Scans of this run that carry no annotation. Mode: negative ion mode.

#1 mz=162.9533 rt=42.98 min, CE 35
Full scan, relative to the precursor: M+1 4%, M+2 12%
[89.0714, 5]
[118.9742, 9]
[121.1477, 3]
[125.0153, 79]
[127.1004, 100]

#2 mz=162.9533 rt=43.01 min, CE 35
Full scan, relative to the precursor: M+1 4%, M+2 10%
[77.0126, 3]
[118.9883, 5]
[124.9662, 100]
[126.9790, 87]

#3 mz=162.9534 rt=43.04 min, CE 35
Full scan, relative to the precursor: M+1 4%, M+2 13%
[119.0708, 6]
[124.9757, 96]
[127.0639, 100]
[128.1500, 4]

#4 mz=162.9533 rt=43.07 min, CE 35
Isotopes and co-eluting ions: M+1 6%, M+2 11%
[119.0175, 14]
[125.0238, 92]
[127.0161, 100]

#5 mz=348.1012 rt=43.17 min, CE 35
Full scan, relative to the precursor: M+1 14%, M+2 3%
[207.0490, 100]
[304.0558, 82]

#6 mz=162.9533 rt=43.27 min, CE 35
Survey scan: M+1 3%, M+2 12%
[117.0455, 4]
[124.9374, 98]
[127.0049, 100]
[135.1684, 7]

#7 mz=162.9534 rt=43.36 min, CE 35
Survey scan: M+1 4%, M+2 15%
[77.0994, 3]
[83.0483, 9]
[118.9852, 11]
[125.0397, 92]
[127.0942, 100]
[134.0280, 8]

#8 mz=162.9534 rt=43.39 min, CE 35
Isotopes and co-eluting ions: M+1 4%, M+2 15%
[78.0885, 6]
[119.1414, 8]
[124.9828, 100]
[127.0480, 97]
[134.8285, 15]

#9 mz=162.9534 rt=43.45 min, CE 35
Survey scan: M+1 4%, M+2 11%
[122.0696, 3]
[125.0511, 100]
[127.0733, 78]

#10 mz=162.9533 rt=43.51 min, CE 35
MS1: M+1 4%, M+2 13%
[113.1084, 7]
[118.9927, 10]
[125.1168, 40]
[127.0538, 100]

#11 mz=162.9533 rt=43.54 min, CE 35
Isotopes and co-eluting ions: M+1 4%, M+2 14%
[113.0548, 3]
[115.0164, 3]
[118.9187, 6]
[125.0112, 100]
[126.9852, 91]
[130.8552, 7]
[134.9483, 3]

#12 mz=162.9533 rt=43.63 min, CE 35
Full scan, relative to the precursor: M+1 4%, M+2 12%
[125.0377, 77]
[126.9541, 100]
[143.0114, 9]

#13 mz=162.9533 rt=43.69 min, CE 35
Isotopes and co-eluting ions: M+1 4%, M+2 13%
[119.0339, 5]
[124.9638, 82]
[127.0484, 100]
[135.0178, 7]

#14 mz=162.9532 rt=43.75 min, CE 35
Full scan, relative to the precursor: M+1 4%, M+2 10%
[125.0298, 88]
[127.0670, 100]

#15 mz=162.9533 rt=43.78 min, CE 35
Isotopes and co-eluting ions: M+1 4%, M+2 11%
[89.0627, 3]
[99.0944, 5]
[125.0042, 94]
[127.0426, 100]
[135.1465, 9]

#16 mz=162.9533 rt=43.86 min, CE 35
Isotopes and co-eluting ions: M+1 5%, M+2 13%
[125.0697, 73]
[126.9778, 100]
[162.9517, 26]

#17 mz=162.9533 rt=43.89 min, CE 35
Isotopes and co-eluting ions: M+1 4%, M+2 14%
[125.0379, 73]
[126.9762, 100]
[135.0897, 5]

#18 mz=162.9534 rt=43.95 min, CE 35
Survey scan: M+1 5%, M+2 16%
[125.0038, 100]
[127.0348, 76]
[135.1386, 3]

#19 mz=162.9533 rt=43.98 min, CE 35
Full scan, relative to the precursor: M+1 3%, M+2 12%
[119.0185, 5]
[125.0605, 84]
[126.8987, 100]

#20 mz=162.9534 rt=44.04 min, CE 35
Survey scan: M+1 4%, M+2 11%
[125.0464, 72]
[127.0008, 100]

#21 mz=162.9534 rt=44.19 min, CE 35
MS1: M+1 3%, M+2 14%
[113.1032, 3]
[119.0453, 5]
[124.9800, 87]
[127.0295, 100]

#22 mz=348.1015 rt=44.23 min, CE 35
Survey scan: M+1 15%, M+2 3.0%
[207.1331, 100]
[304.0944, 88]

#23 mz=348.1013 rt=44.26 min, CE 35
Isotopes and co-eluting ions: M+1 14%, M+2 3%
[207.0617, 100]
[304.0836, 85]

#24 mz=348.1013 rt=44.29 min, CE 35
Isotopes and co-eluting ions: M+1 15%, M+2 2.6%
[207.0473, 100]
[304.1191, 91]

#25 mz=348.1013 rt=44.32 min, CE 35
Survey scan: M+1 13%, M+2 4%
[207.0932, 100]
[304.1125, 81]

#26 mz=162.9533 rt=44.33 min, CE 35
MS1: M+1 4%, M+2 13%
[119.1507, 5]
[125.0573, 100]
[127.0050, 89]

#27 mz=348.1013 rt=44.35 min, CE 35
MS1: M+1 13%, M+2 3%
[207.1116, 100]
[304.0104, 84]

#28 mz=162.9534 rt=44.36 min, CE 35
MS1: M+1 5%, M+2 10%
[125.0495, 79]
[126.9905, 100]

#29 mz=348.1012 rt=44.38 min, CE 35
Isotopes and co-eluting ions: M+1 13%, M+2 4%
[207.0442, 100]
[304.0734, 83]

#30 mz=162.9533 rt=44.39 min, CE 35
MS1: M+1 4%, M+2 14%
[119.1455, 5]
[125.0831, 100]
[127.0143, 99]
[143.0973, 4]

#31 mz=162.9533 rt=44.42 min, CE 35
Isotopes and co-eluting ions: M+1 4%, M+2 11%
[119.3001, 7]
[125.0709, 92]
[126.8784, 100]

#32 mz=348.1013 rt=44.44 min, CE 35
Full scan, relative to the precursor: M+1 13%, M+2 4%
[207.0410, 100]
[303.9966, 87]

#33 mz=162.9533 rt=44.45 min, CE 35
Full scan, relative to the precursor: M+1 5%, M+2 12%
[119.1572, 5]
[125.0186, 80]
[127.0233, 100]
[134.9668, 4]
[145.0352, 3]

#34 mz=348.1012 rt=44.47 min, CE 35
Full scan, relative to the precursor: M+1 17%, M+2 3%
[207.1143, 100]
[304.1116, 87]

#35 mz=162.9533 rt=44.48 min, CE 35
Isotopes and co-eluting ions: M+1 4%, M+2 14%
[125.0465, 85]
[127.0269, 100]
[131.1635, 4]

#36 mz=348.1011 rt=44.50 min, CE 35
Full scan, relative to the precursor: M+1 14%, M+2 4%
[207.0913, 100]
[304.1208, 84]

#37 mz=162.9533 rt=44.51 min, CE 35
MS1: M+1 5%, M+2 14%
[95.0313, 6]
[125.0427, 100]
[127.0197, 82]

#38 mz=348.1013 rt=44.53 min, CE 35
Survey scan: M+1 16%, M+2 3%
[207.0671, 100]
[304.1162, 78]

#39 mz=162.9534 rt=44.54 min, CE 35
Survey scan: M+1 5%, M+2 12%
[89.1128, 5]
[118.9608, 8]
[125.0235, 100]
[126.9344, 90]
[134.8658, 4]

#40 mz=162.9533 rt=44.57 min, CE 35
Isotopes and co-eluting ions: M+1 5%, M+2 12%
[62.0385, 3]
[125.0757, 100]
[127.0006, 100]
[145.0430, 5]

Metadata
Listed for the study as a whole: Jatropha curcas, blank sample
Acquired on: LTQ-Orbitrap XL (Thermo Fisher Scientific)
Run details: organism: Jatropha curcas; dev stage: stage 4; tissue: fruit; isolate: KDRI2022_SE15_JC0004
Project: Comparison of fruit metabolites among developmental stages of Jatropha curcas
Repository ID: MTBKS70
